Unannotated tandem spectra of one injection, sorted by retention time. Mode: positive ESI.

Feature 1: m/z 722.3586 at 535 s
177.088 38
377.200 30
379.207 30
545.239 34
599.290 42
685.426 100
718.830 32
719.529 39
720.440 33
720.829 35

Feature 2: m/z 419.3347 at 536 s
121.028 14
127.148 32
128.150 10
149.023 100
150.027 15
167.037 13
275.167 5
293.172 6
377.329 6
417.187 6

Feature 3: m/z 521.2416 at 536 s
98.985 24
104.077 16
106.054 14
137.132 15
240.146 14
243.096 17
311.161 14
383.260 44
477.305 100
478.310 39

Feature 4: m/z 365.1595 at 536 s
158.800 91
161.081 100
203.184 86
239.235 86
243.098 95
257.212 86
285.277 86
363.284 100

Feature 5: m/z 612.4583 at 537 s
173.154 8
243.176 7
272.195 6
600.433 9
600.936 11
608.946 71
609.448 100
609.948 53
610.452 32
610.951 10

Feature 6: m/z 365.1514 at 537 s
99.116 68
111.117 71
133.099 71
151.096 68
165.085 79
177.169 100
215.182 68
255.207 79
265.144 82
350.294 71

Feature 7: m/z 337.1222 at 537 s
221.152 83
288.925 100
317.102 79
335.187 63

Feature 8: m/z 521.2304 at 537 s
105.031 12
171.135 18
188.079 13
232.127 20
243.101 16
337.155 12
383.257 16
477.307 100
478.313 46
519.403 14

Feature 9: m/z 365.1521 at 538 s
141.113 29
184.146 31
226.955 26
243.099 100
292.876 26
304.836 31
329.243 26

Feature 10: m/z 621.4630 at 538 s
141.071 56
173.117 85
173.155 100
201.165 56
503.320 63
608.519 71
618.497 85
619.366 59
619.432 66
619.914 98

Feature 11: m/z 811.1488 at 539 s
117.091 100
175.136 54
215.163 28
291.220 29
425.315 33
447.292 35
505.341 42
603.399 26
795.544 28
808.556 34

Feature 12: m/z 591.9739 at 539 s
99.080 41
117.090 98
141.113 100
164.909 48
173.152 60
174.144 45
199.131 43
298.743 47
589.390 57
590.427 53

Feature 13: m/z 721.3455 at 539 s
105.032 82
178.094 97
253.181 72
267.160 92
294.699 82
304.239 72
473.129 72
706.516 72
717.370 85
719.005 100

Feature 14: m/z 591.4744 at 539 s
115.112 60
141.112 69
173.114 63
173.153 60
177.089 54
323.297 80
365.130 58
574.513 66
588.413 100
589.393 63

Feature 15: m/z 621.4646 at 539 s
157.126 55
252.189 52
265.245 52
287.046 59
290.221 52
407.305 55
413.379 73
607.499 70
619.421 100
619.909 70

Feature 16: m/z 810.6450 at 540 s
108.086 63
115.077 29
117.091 46
201.107 35
233.176 100
251.188 33
273.158 31
447.305 41
737.502 31
808.617 30

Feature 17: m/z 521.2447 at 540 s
105.035 35
177.089 43
192.047 37
205.192 34
243.101 43
246.207 40
383.253 68
477.310 100
478.308 82
519.406 37

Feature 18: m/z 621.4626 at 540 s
105.035 77
117.090 100
167.117 90
204.148 80
243.177 90
272.193 80
296.897 80
618.295 97
619.419 100
619.899 87

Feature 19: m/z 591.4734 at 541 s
141.114 100
200.136 63
203.190 63
249.161 63
291.279 74
386.281 66
401.210 66
574.507 79
588.445 68
589.444 95

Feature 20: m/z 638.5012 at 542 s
173.152 13
298.739 9
626.974 24
627.481 12
627.981 9
629.454 11
635.487 60
635.991 100
636.490 59
636.995 15

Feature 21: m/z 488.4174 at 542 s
127.111 4
159.084 5
175.016 18
176.020 5
193.025 4
199.107 6
299.245 5
327.252 100
328.257 25
329.186 5

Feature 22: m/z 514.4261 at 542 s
105.033 44
175.015 41
177.090 100
178.095 11
193.025 13
329.187 11
377.191 23
469.343 18
470.354 10
477.314 17

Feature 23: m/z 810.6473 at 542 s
115.075 42
117.090 62
337.102 60
385.212 32
447.296 45
505.331 42
563.396 33
805.077 37
807.454 100
808.461 69

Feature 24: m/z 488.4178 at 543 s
107.084 7
175.015 35
299.219 23
315.171 7
327.252 100
328.256 21
329.252 12
355.285 18
469.345 9
486.364 8

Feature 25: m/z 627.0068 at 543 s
115.112 26
117.091 31
173.154 100
175.131 18
231.195 27
233.180 20
269.718 41
623.434 23
624.538 23
625.474 18

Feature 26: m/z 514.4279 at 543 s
105.035 22
175.016 46
177.091 100
178.097 18
181.051 13
315.172 23
377.198 27
469.336 21
470.343 15
477.307 14

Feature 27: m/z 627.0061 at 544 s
115.113 51
117.091 43
173.153 100
231.196 66
233.174 41
269.719 66
298.737 35
327.763 44
423.356 23
625.130 25

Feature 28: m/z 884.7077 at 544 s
175.134 10
199.170 14
227.200 100
228.206 28
255.232 13
283.260 10
789.597 9
874.090 18
880.577 10
882.611 9

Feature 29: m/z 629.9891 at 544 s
115.112 30
173.154 88
231.197 44
233.174 31
243.178 31
269.719 30
298.742 24
626.975 59
627.479 100
627.975 61

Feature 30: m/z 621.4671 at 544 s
115.081 35
117.091 67
159.139 41
173.153 75
175.133 49
233.175 100
327.766 43
336.764 36
618.419 49
619.418 45

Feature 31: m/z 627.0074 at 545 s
115.111 30
117.091 17
173.153 100
231.196 41
243.176 21
269.720 35
270.222 22
298.740 42
301.216 18
327.761 36

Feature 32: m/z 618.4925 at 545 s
173.152 100
175.131 59
231.195 32
291.217 45
407.298 28
465.339 34
512.397 30
599.449 28
615.937 34
616.474 85

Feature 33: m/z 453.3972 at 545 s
133.085 9
175.016 100
179.180 9
193.026 10
203.179 7
239.155 9
315.170 10
393.353 20
394.355 9
413.185 10

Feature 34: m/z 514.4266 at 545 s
105.035 23
175.015 55
177.091 100
178.095 18
315.171 21
329.185 12
330.196 10
377.194 26
378.206 11
469.351 13

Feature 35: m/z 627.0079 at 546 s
115.112 44
117.091 21
173.153 100
231.196 52
233.175 46
269.719 63
289.237 19
298.740 45
301.218 22
327.759 32

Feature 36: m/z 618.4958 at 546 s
115.110 39
117.092 64
173.155 100
175.133 79
227.127 36
231.158 29
599.448 49
615.927 45
616.420 36
616.470 77

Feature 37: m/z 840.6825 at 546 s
227.200 100
228.201 18
233.176 6
255.232 7
256.227 4
283.262 6
293.192 4
302.207 4
328.774 4
641.935 4

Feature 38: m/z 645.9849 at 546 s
115.114 61
117.092 84
173.155 100
231.194 80
337.103 71
411.353 78
641.967 86
642.459 80
643.477 59
643.538 51

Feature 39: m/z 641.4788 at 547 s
173.154 9
214.156 4
243.178 4
629.452 6
629.954 5
637.968 79
638.469 100
638.970 50
639.471 21
639.973 5

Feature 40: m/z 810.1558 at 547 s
115.110 35
117.090 41
173.152 100
283.268 44
365.138 30
802.093 26
806.493 26
807.474 26
808.454 36
808.568 29

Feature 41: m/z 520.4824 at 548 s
105.033 55
106.039 25
171.138 100
177.090 63
185.152 31
199.165 31
477.312 46
478.308 32
480.323 25
503.433 32

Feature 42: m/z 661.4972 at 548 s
117.091 76
227.201 96
233.168 62
255.229 87
256.236 60
298.740 86
383.236 67
384.243 84
658.499 100
659.988 56

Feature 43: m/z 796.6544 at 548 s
227.201 100
228.206 12
229.143 6
255.226 6
283.263 8
350.905 7
459.278 7
462.787 6
793.508 7
793.540 10

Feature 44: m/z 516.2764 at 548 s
105.033 30
112.085 10
175.016 74
176.854 10
177.092 100
377.198 29
378.203 12
469.340 31
477.309 23
478.307 23

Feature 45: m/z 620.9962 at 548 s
116.115 32
117.090 27
173.153 100
175.134 28
185.155 27
199.169 45
231.197 34
495.279 29
617.288 37
618.293 55

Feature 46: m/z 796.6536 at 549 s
199.168 9
225.188 6
227.200 100
228.206 30
229.202 6
255.229 6
365.138 5
789.974 5
793.468 5
794.548 7

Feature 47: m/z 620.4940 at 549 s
117.090 67
173.154 100
175.130 82
199.165 51
231.196 47
233.178 70
481.163 38
617.286 41
617.475 38
618.469 70

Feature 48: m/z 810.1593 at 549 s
115.112 51
117.091 67
173.153 100
231.195 44
233.177 40
255.231 59
283.261 90
365.138 52
807.517 40
808.566 66

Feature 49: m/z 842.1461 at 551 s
117.093 26
255.233 21
447.294 22
483.348 15
831.112 15
838.589 22
839.091 25
839.622 70
840.129 100
840.627 49

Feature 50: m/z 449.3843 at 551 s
141.163 73
149.023 90
155.179 67
223.116 63
239.149 70
309.274 67
311.284 70
365.134 100
380.273 73
447.363 83

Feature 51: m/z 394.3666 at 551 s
107.975 19
134.097 100
195.132 25
301.302 20
311.134 27
315.151 19
322.252 42
322.803 22
323.255 44
337.115 21

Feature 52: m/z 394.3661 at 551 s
116.963 34
127.146 36
134.096 100
149.023 54
150.023 32
151.094 43
231.176 38
251.042 76
307.173 31
324.252 32

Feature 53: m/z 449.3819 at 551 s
101.942 70
149.025 73
155.045 70
245.032 63
295.204 83
307.689 80
308.201 73
311.358 63
365.141 100
447.362 73

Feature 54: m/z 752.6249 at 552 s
121.100 4
199.177 4
227.201 100
228.205 17
255.227 4
291.203 4
337.108 4
482.360 4
750.633 5
751.037 5

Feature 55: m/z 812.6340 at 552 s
115.075 5
173.154 11
231.197 10
233.177 6
366.140 6
801.596 7
809.613 60
810.117 100
810.618 49
811.121 18

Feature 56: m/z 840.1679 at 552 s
115.074 56
117.090 100
166.126 51
233.174 61
283.263 93
291.219 43
331.210 52
447.296 70
680.467 50
838.585 97

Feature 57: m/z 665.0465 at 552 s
115.112 61
117.091 82
171.140 39
175.133 49
521.215 42
655.989 100
661.452 51
662.450 46
663.473 43
663.527 76

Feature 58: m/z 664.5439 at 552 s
115.113 100
117.091 40
173.151 87
174.157 42
347.287 71
365.133 45
655.991 59
656.504 52
657.473 49
658.471 48

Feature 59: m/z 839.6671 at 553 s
108.083 54
115.075 69
117.091 100
175.134 97
283.264 78
447.288 66
505.336 59
737.503 56
836.579 51
837.544 51

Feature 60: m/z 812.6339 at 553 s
115.111 10
117.092 8
173.154 20
231.193 14
327.255 7
366.138 7
809.614 67
810.116 100
810.618 53
811.120 32

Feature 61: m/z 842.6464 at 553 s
117.090 26
157.125 26
291.215 18
505.336 18
621.418 18
839.624 100
840.126 91
840.635 43
841.070 20
841.119 24

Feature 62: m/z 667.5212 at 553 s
115.110 9
173.153 14
656.003 15
656.494 13
657.001 10
658.485 8
664.508 97
665.010 100
665.512 60
666.011 22

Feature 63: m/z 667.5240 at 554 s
117.092 7
173.153 15
175.134 6
655.996 11
656.502 10
657.004 11
664.510 100
665.012 88
665.512 39
666.016 17

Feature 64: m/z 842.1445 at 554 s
117.091 53
509.379 17
621.416 21
737.504 29
796.541 15
838.616 25
839.100 22
839.622 100
840.126 88
840.631 40

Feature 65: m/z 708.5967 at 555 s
109.097 5
171.137 5
199.171 4
227.200 100
228.204 18
255.234 4
365.138 15
366.140 5
439.200 6
706.515 4

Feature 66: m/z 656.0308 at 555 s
115.111 59
173.152 100
231.195 51
233.178 32
269.720 36
272.191 29
289.245 29
298.739 44
356.787 44
411.362 33

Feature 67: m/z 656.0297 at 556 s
115.111 46
117.089 35
173.153 100
231.195 83
233.172 36
269.719 40
289.240 37
298.740 25
299.243 43
359.257 27

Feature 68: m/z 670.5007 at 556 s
115.111 3
173.154 7
272.200 4
658.475 4
659.481 4
666.988 85
667.491 100
667.992 44
668.492 24
668.988 7

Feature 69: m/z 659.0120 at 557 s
115.111 28
117.091 34
173.153 74
231.195 51
269.722 23
298.739 23
655.995 100
656.496 80
657.001 48
657.500 47

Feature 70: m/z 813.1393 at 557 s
115.110 10
117.090 9
173.154 22
231.195 7
365.136 9
809.614 58
810.117 100
810.618 80
811.116 30
811.619 8

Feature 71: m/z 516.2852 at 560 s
105.032 23
175.017 19
177.091 100
178.094 19
252.047 17
321.176 11
377.195 38
378.197 11
379.305 13
477.314 28

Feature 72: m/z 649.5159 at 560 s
115.110 65
117.091 21
159.137 23
173.155 100
175.133 27
231.196 30
233.176 26
289.239 26
337.100 51
647.990 20

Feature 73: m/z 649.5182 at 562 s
117.090 49
173.152 100
231.197 43
291.219 41
337.104 90
338.106 38
629.516 34
647.439 70
647.490 60
647.551 41

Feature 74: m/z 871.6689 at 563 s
108.084 20
117.089 25
389.252 19
447.294 19
563.380 19
621.418 19
868.644 100
869.145 85
869.645 70
870.143 17

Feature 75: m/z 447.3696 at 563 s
121.029 8
123.938 7
141.163 9
149.023 100
150.029 15
167.034 39
192.945 6
309.281 6
310.284 5
365.132 5

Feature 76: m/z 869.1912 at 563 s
115.073 100
117.092 71
175.134 76
233.173 98
291.217 93
677.462 69
737.506 76
738.498 78
795.544 67
867.641 85

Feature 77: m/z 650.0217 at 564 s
173.154 69
175.177 53
255.235 61
261.213 57
269.730 65
309.274 65
337.103 98
365.138 69
617.423 51
647.476 100

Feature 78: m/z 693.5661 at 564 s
173.154 77
177.111 77
289.229 60
365.133 58
371.241 54
473.132 75
685.016 66
685.519 77
688.006 62
691.504 100

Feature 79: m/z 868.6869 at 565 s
101.095 79
115.078 61
117.092 76
137.103 68
175.133 100
195.154 68
505.331 79
563.377 86
621.425 63
679.467 62

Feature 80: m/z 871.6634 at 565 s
115.074 25
117.090 40
447.292 23
621.425 30
737.503 25
853.593 31
868.645 100
869.146 90
869.649 91
870.140 48

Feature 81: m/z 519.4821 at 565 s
105.033 29
123.048 29
141.165 48
177.092 100
178.093 55
236.243 27
377.195 32
378.197 38
379.295 43
477.305 32

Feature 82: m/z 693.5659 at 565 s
115.111 32
117.090 35
173.154 100
231.194 41
233.177 40
473.125 38
685.021 60
685.522 77
686.020 74
691.504 50

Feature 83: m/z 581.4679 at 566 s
227.200 52
228.206 50
229.205 44
271.203 38
282.279 55
301.154 100
378.267 44
541.436 65
563.460 39
579.467 49

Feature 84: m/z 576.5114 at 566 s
108.090 6
171.137 6
227.201 100
228.203 16
335.146 8
337.112 11
407.049 6
531.365 8
559.453 9
573.448 6

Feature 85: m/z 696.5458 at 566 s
115.113 9
117.091 7
173.153 12
231.191 6
685.023 13
685.509 8
693.530 81
694.033 100
694.535 37
695.036 15

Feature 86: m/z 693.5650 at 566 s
115.112 42
117.090 29
173.152 25
175.133 22
231.197 18
473.137 33
685.017 100
685.520 56
686.019 23
686.523 19

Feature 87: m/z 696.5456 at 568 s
115.111 9
117.091 5
173.154 13
231.195 5
685.015 8
685.521 7
693.533 100
694.035 99
694.535 48
695.036 17

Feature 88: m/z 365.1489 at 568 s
105.039 90
129.987 69
151.102 83
165.082 100
169.990 65
243.098 45
363.176 62
363.284 72

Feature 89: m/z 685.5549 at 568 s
115.112 38
173.153 100
231.196 86
233.175 85
289.237 45
298.740 58
356.779 44
385.802 42
405.321 42
683.183 37

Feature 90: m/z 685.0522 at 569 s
115.112 41
173.154 100
174.158 28
231.197 37
233.175 36
243.176 40
269.719 41
289.233 27
299.245 26
683.499 47

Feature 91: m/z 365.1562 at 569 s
243.098 74
253.884 100

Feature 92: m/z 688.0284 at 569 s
173.155 57
175.134 22
231.197 46
243.179 20
289.236 20
356.780 21
685.020 100
685.521 64
686.022 46
686.521 26

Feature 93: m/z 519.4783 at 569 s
98.983 60
105.034 39
177.091 100
178.095 31
327.254 32
355.285 54
363.181 29
377.192 33
379.296 40
477.313 40

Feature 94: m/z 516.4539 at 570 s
105.035 12
177.092 100
178.093 18
239.139 11
327.254 36
328.256 12
355.283 47
356.289 10
377.192 15
477.314 11

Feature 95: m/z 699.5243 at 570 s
115.112 3
173.153 5
687.998 4
696.010 60
696.512 100
697.012 51
697.512 15
698.009 8

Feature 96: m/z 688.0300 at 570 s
115.111 31
117.090 22
173.154 52
231.194 45
233.176 18
272.194 13
521.385 17
685.016 100
685.516 84
686.021 60

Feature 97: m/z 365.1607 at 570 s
141.117 66
151.095 57
243.097 100

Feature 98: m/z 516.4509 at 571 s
98.985 11
105.032 47
177.091 100
178.098 17
239.142 11
327.256 17
328.256 14
355.286 54
377.192 24
477.306 15

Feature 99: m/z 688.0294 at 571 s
115.112 31
173.153 53
231.196 19
233.177 18
269.717 22
298.740 22
685.020 100
685.394 21
685.523 77
686.019 32

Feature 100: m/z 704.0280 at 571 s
119.093 15
309.278 17
365.137 100
366.143 35
699.458 17
699.795 15
699.989 51
700.490 34
700.986 21
701.525 26

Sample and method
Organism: Homo sapiens
MS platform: maXis
Study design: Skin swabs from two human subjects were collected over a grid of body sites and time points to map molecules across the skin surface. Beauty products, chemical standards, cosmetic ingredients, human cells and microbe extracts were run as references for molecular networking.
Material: skin swab
Dataset: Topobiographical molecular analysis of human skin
